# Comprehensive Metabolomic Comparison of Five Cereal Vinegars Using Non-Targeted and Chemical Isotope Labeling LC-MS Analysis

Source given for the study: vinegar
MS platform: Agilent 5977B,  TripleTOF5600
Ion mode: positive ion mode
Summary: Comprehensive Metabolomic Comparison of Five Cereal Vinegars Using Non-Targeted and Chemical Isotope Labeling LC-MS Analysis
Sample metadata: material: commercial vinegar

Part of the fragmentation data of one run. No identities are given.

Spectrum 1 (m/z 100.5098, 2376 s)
Mass;Relative
55.0574;0.570
55.9369;0.159
56.0526;0.119
57.9371;1.000
58.0321;0.284
58.0662;0.126
59.0643;0.662
59.9322;0.854
59.9373;0.301
69.0340;0.044
72.9390;0.091
76.9353;0.047
84.9490;0.196
98.9617;0.106

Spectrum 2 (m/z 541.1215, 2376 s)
Mass;Relative
149.0517;0.242
283.0483;1.000

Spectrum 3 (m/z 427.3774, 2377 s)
Mass;Relative
55.0575;0.055
101.0568;1.000
185.1116;0.202
301.1404;0.844
301.1678;0.129
315.1292;0.395
341.3232;0.412

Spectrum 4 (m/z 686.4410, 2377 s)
Mass;Relative
73.0477;0.116
149.0397;0.112
207.0340;0.334
222.0766;0.120
223.0577;0.068
269.0017;0.075
281.0494;0.077
283.0485;0.119
341.0143;0.430
342.0237;0.202
343.0015;0.207
343.0169;0.360
355.0650;0.240
356.0675;0.230
357.0648;0.281
401.9856;0.161
402.9998;0.069
429.0811;0.208
429.0975;0.121
430.1007;0.071
431.0855;1.000
565.0599;0.136

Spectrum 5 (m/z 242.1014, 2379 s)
Mass;Relative
72.9352;0.217
72.9423;0.577
98.9631;0.336
102.1393;0.513
156.8581;0.212
172.8573;1.000
179.0767;0.905
195.9974;0.710
198.1034;0.714
198.1400;0.476
200.8720;0.719

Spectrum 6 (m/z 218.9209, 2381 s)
Mass;Relative
77.0387;0.087
82.9453;0.301
91.0605;0.095
131.0843;0.057
200.1234;0.436
200.1366;0.211
201.1229;0.501
201.1402;0.109
203.1434;1.000

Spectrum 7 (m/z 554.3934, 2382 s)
Mass;Relative
313.1822;0.198
314.1752;0.118
314.1955;0.066
554.3898;1.000

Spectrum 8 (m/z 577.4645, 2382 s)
Mass;Relative
82.9488;1.000

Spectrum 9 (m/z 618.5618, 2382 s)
Mass;Relative
283.2623;1.000
601.5440;0.043
618.5566;0.421

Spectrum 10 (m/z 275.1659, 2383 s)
Mass;Relative
71.0751;0.132
80.9532;0.094
88.0815;0.147
107.0892;0.216
184.0416;0.141
201.0365;0.296
201.0535;0.296
202.0408;1.000
202.0612;0.222
257.2636;0.752

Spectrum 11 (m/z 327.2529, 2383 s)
Mass;Relative
77.0412;0.265
80.9757;0.116
90.9791;0.123
98.9838;1.000
98.9907;0.234
150.0535;0.211
151.0587;0.053
152.0638;0.637
168.0546;0.335
174.0113;0.170
174.9903;0.371
215.0263;0.821
227.0951;0.130

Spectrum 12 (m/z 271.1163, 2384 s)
Mass;Relative
135.0003;0.333
135.0072;1.000

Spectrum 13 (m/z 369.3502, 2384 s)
Mass;Relative
60.0825;0.534
67.0550;0.273
91.0504;0.318
119.0773;0.485
324.3149;1.000

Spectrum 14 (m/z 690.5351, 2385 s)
Mass;Relative
74.0521;0.076
283.2682;0.370
433.2732;0.092
690.5444;1.000

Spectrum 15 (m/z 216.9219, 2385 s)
Mass;Relative
55.0564;0.485
80.9514;1.000
90.9818;0.208
155.0780;0.814

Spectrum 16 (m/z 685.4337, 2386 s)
Mass;Relative
147.0613;0.081
207.0332;0.157
221.0832;0.172
222.0890;0.144
266.9893;0.066
267.0092;0.067
268.0044;0.106
282.0519;0.173
341.0204;0.611
341.9956;0.139
342.0227;0.309
349.9562;0.060
355.0587;0.076
355.0789;0.087
356.0641;0.242
400.9794;0.194
401.9886;0.066
429.0706;0.167
429.0959;0.163
430.0875;0.724
475.9967;0.053
685.4360;1.000

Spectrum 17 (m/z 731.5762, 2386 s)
Mass;Relative
95.0897;0.028
646.8080;0.073
731.5672;1.000

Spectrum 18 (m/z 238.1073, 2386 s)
Mass;Relative
119.0568;0.118
133.0574;0.083
211.1020;0.053
222.0899;0.485
238.1085;1.000

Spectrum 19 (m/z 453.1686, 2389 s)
Mass;Relative
435.3380;0.049
453.1640;1.000

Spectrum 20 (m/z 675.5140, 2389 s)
Mass;Relative
419.2734;0.015
675.5107;1.000

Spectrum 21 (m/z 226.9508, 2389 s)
Mass;Relative
90.9767;1.000
183.0952;0.093
184.0924;0.047

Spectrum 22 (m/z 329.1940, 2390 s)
Mass;Relative
98.9847;1.000
100.9942;0.122
135.0089;0.047

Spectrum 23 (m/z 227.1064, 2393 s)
Mass;Relative
80.0529;0.148
90.9786;1.000
125.0652;0.138
182.0697;0.167
183.0828;0.056
184.0991;0.112
198.0974;0.174
210.0891;0.239

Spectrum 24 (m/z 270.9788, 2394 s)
Mass;Relative
124.0870;0.091
135.0002;1.000
172.0870;0.215

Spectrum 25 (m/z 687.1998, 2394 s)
Mass;Relative
74.0518;0.064
147.0653;0.337
207.0360;0.106
222.0860;0.165
281.0576;0.062
283.0485;0.187
341.0121;0.410
342.0130;0.137
342.0287;0.137
344.0139;0.137
344.0335;0.412
356.0665;0.419
357.0567;0.280
401.9798;0.148
403.9856;0.372
430.1079;0.307
431.0802;0.384
432.0915;1.000
687.2023;0.533

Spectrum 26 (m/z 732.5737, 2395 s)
Mass;Relative
732.5718;1.000
732.6006;0.130
732.6340;0.043
732.6589;0.435

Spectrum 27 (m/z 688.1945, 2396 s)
Mass;Relative
221.0877;0.134
223.0765;0.060
268.0094;0.131
342.0025;0.148
345.0065;0.112
357.0685;0.265
430.0829;0.042
431.0624;0.167
431.0871;0.229
431.1049;0.125
432.0871;0.334
688.1945;1.000

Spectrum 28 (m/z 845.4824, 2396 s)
Mass;Relative
733.3657;0.113
733.4048;0.052
845.4882;1.000

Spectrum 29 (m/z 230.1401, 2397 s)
Mass;Relative
66.0356;0.125
69.0350;0.102
82.0687;0.028
86.0615;0.086
107.0571;0.127
124.0934;0.103
129.0532;0.035
148.0821;0.412
194.0729;0.172
230.1371;1.000

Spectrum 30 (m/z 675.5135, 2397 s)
Mass;Relative
523.4598;1.000

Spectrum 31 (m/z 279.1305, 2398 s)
Mass;Relative
65.0408;0.048
93.0344;0.042
121.0290;0.091
149.0230;1.000
173.0491;0.054
201.0466;0.314

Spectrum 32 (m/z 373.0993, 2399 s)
Mass;Relative
73.0469;0.358
133.0092;0.044
177.0532;0.051
250.9729;0.302
254.9378;0.061
266.9948;0.374
267.0122;0.125
268.9978;1.000
283.0519;0.128
357.0685;0.216

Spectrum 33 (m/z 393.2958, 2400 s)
Mass;Relative
149.0253;0.158
150.0280;0.022
151.0335;0.072
272.0002;0.078
393.2958;1.000

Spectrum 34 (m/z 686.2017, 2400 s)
Mass;Relative
73.0500;0.174
147.0669;0.146
221.0783;0.404
222.0753;0.180
223.0785;0.293
268.9892;0.099
281.0539;0.190
282.0603;0.101
283.0495;0.254
341.0125;1.000
342.0191;0.586
343.0159;0.893
355.0611;0.427
357.0619;0.314
400.9815;0.272
401.9830;0.181
402.9726;0.121
429.0764;0.670
429.1059;0.125
430.0861;0.642
431.0770;0.920
431.1007;0.531

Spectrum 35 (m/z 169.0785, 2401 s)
Mass;Relative
56.0536;0.030
70.0672;0.199
115.0510;0.233
115.0580;0.085
140.0461;0.117
141.0637;0.047
142.0670;0.188
169.0762;1.000

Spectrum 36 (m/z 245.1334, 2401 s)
Mass;Relative
86.0955;0.166
87.0460;1.000

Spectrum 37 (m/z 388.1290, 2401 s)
Mass;Relative
73.0494;0.249
129.0574;0.093
133.0116;0.044
222.9338;0.042
248.9874;0.118
250.9698;0.429
265.0155;0.084
266.9976;1.000
281.0492;0.223
355.0679;0.968
371.1040;0.228

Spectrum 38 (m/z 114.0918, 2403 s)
Mass;Relative
53.0425;0.074
55.0209;0.056
55.9403;0.066
57.9378;1.000
59.9322;0.177
63.9299;0.041
72.9417;0.303
73.0518;0.065
73.9315;0.262
114.0910;0.500

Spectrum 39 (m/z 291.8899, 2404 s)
Mass;Relative
57.9377;0.265
84.9617;0.168
116.8785;0.617
131.8654;1.000
132.8754;0.574
140.9163;0.114
147.8597;0.155
148.8668;0.427
156.8906;0.080
158.8893;0.419
160.8743;0.061
165.8744;0.062
175.8655;0.212
176.8641;0.357
188.8889;0.066
188.9024;0.130
191.8486;0.066
192.8495;0.078
192.8582;0.396
210.8622;0.070
232.8934;0.195
250.8597;0.475

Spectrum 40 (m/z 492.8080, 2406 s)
Mass;Relative
140.9177;0.240
158.9248;0.049
170.9250;0.143
186.9265;0.075
213.7931;0.100
214.9173;1.000
272.8016;0.127
272.8165;0.077
316.7948;0.395
317.8050;0.059
344.8674;0.299
344.8863;0.208
361.7908;0.234
377.7773;0.048
377.7943;0.064
406.8033;0.232
451.7895;0.199
451.8111;0.117
474.8219;0.066

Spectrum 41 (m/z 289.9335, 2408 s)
Mass;Relative
57.9369;0.322
71.9469;0.119
84.9606;0.581
127.8896;0.398
129.8665;1.000
140.9188;0.292
145.8566;0.699
145.8675;0.553
146.8662;0.256
156.8896;0.463
163.8760;0.270
174.8752;0.093
174.9024;0.279
185.9024;0.528
186.8592;0.241
186.9008;0.289
190.8605;0.268
201.8954;0.300
218.8585;0.156
219.8885;0.261
230.8966;0.214
248.8610;0.083

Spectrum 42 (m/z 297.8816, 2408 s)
Mass;Relative
56.9669;0.111
84.9587;0.318
84.9675;0.097
123.8919;0.140
140.9173;0.783
156.8814;0.105
170.9323;0.316
182.8708;0.170
184.8831;0.300
190.9908;0.116
197.8860;0.118
197.8997;0.279
214.9099;0.123
214.9232;0.169
215.9220;0.278
225.9090;0.095
232.9178;0.096
249.9865;0.133
251.9365;0.100
266.0102;0.257
266.0256;0.171
282.0515;1.000

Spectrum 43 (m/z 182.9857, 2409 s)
Mass;Relative
51.9448;0.105
52.9522;0.075
55.9381;0.244
56.9454;1.000
67.9370;0.176
71.9320;0.062
72.9388;0.139
77.0409;0.095
83.9345;0.062
84.9391;0.072
84.9605;0.095
85.9473;0.054
96.9375;0.237
97.9697;0.587
100.9337;0.157
137.9632;0.080
141.9575;0.105

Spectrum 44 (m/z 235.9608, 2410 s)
Mass;Relative
55.9386;0.110
56.9656;0.111
84.9604;0.913
144.9861;0.044
177.1312;0.098
194.9339;1.000

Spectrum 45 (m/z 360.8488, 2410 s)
Mass;Relative
84.9578;0.322
84.9624;0.054
96.9309;0.229
127.8878;0.132
128.8945;0.066
140.9185;1.000
156.8970;0.219
170.9226;0.152
183.0637;0.237
213.8150;0.085
214.9143;0.812
214.9279;0.556
226.9102;0.351
231.9087;0.089
232.8779;0.178

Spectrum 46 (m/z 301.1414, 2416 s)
Mass;Relative
84.9611;0.043
90.9050;0.089
127.0067;0.263
133.9312;0.144
172.8583;0.164
173.8630;0.164
185.8853;0.170
218.8252;0.138
268.0171;0.051
283.0456;0.052
301.1392;1.000

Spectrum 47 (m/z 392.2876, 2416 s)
Mass;Relative
71.0885;0.066
121.0275;0.043
149.0234;1.000
150.0266;0.473
214.9170;0.115

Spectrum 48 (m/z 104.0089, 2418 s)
Mass;Relative
58.0657;0.245
59.0690;0.247
60.9901;0.237
62.9302;0.085
62.9839;1.000

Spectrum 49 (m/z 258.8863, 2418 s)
Mass;Relative
55.9369;0.688
56.9495;0.054
56.9674;0.188
84.9640;0.098
96.9296;0.140
117.9567;0.116
127.8657;0.543
139.8671;0.168
143.8605;0.490
144.8644;0.599
155.8584;0.178
159.8443;0.090
159.8624;0.270
160.8610;0.631
171.8557;1.000
172.8710;0.234
176.8571;0.189
177.8589;0.190
216.8416;0.209
217.8569;0.210

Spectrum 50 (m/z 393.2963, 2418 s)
Mass;Relative
149.0206;0.074
149.0268;0.015
150.0229;0.214
151.0267;0.163
156.8883;0.045
167.0321;0.047
202.8982;0.086
231.0970;0.018
258.8287;0.019
258.8359;0.107
302.8304;0.105
311.1545;0.043
311.1689;0.043
319.1967;0.043
347.8157;0.045
393.3002;1.000

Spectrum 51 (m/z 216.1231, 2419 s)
Mass;Relative
55.9363;0.286
56.9436;0.025
56.9681;0.075
70.0686;0.112
71.0515;0.126
74.9330;0.231
81.0344;0.120
84.9659;0.061
92.8972;0.096
100.9411;0.134
126.0894;0.336
130.9612;0.057
133.9280;0.193
198.1046;0.373
198.1181;0.281
216.1216;1.000

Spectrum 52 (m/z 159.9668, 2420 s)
Mass;Relative
55.9371;0.484
56.9361;0.098
56.9441;0.763
67.9389;0.115
71.9310;0.153
72.0817;0.068
72.9401;1.000
73.9387;0.291
74.9344;0.052
87.9271;0.131
89.9452;0.085
97.9669;0.396
100.9339;0.331
117.9358;0.043

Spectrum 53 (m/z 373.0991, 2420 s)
Mass;Relative
73.0479;0.428
75.0472;0.093
84.9612;0.046
214.9187;0.073
223.8020;0.124
224.9314;0.186
248.9880;0.078
250.9727;0.105
250.9826;0.052
252.9634;0.631
252.9878;0.079
266.9858;0.108
267.0034;0.081
267.0218;0.283
267.9930;0.054
268.0110;0.135
268.9977;1.000
283.0304;0.056
283.0521;0.125
283.0707;0.056
357.0587;0.359
357.0718;0.109

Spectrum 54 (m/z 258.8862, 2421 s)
Mass;Relative
55.9382;0.594
56.9665;0.055
72.9369;0.185
84.9587;0.100
97.0664;0.107
127.8639;1.000
132.9759;0.292
139.8603;0.214
143.8540;0.087
143.8614;0.477
144.8636;0.914
158.9782;0.182
159.8468;0.366
160.8628;0.229
171.8550;0.972
173.8548;0.048
184.8646;0.295
189.8664;0.374
217.8536;0.160

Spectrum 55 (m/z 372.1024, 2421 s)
Mass;Relative
73.0491;0.366
74.0486;0.092
133.0138;0.055
192.0022;0.059
206.0117;0.115
223.9350;0.144
248.9892;0.084
249.9711;0.051
249.9836;0.101
250.0000;0.051
250.9584;0.051
250.9736;0.085
251.9691;0.499
265.0224;0.104
266.9997;0.461
268.0004;1.000
269.9744;0.211
281.0509;0.054
282.0392;0.108
282.0571;0.250
355.0963;0.081
356.0759;0.874

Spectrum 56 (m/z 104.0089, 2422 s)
Mass;Relative
56.9659;0.101
60.9881;0.382
62.9829;1.000

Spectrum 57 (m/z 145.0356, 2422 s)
Mass;Relative
53.0408;0.111
53.0467;0.089
53.9442;0.090
55.0219;0.113
55.9359;0.204
56.9457;0.069
57.9377;0.116
60.9886;0.239
62.9320;0.495
62.9842;1.000
68.9455;0.102
71.0536;0.335
71.9509;0.182
72.9410;0.209
84.9606;0.281
85.0277;0.085
99.0428;0.335
103.9539;0.281
104.0068;0.062
104.0121;0.234
116.0644;0.132
131.9591;0.141

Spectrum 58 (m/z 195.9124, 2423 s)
Mass;Relative
51.9424;0.369
55.9390;0.096
67.9371;1.000
72.9348;0.055
85.9480;0.267
94.9521;0.187
113.9411;0.273
132.9037;0.922
133.9124;0.222
136.0488;0.224
149.9043;0.431

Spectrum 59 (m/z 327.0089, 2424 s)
Mass;Relative
77.0393;0.177
80.9725;0.264
98.9840;1.000
152.0566;0.610
152.0667;0.090
168.0610;0.143
170.8635;0.192
184.8514;0.150
184.8648;0.050
215.0192;0.565
215.0326;0.108
233.0377;0.168
239.8849;0.057
251.0445;0.232

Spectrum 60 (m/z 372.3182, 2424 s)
Mass;Relative
73.0478;0.462
74.0485;0.147
130.0611;0.069
133.0100;0.174
156.8890;0.095
192.9832;0.056
206.0103;0.130
207.0336;0.072
222.9328;0.090
248.9915;0.064
249.9936;0.318
250.9709;0.343
251.9681;0.627
266.0138;0.131
266.0337;0.082
266.9993;0.599
267.9979;1.000
269.9781;0.116
281.0455;0.101
282.0488;0.414
355.1165;0.114
356.0682;0.540

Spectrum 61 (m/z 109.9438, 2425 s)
Mass;Relative
53.9421;0.044
55.9375;1.000
56.9662;0.203
65.0435;0.193
67.0448;0.098
67.9363;0.122
72.9437;0.051
79.9423;0.080
81.9385;0.966

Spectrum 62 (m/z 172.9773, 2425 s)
Mass;Relative
55.9385;0.459
56.9452;0.249
62.9835;0.071
69.0502;0.046
70.0537;0.046
71.0600;0.110
72.9406;0.282
76.0228;0.108
84.9597;0.114
88.0174;0.090
90.9048;1.000
90.9433;0.197
98.9714;0.055
100.9299;0.076
103.0372;0.146
129.0362;0.117
131.9295;0.284
132.0031;0.047

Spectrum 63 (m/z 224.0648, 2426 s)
Mass;Relative
55.9381;0.078
67.9356;0.061
72.9396;0.053
74.0538;0.085
83.9312;0.056
84.9379;0.057
96.9395;0.225
113.9416;0.059
124.9571;0.069
133.9187;0.064
134.0070;0.086
134.0210;0.057
137.9636;0.145
141.9349;0.081
161.9505;0.141
165.9863;0.159
182.9681;0.183
190.0108;0.068
191.0041;0.205
192.0014;0.866
207.0439;0.071
208.0334;1.000
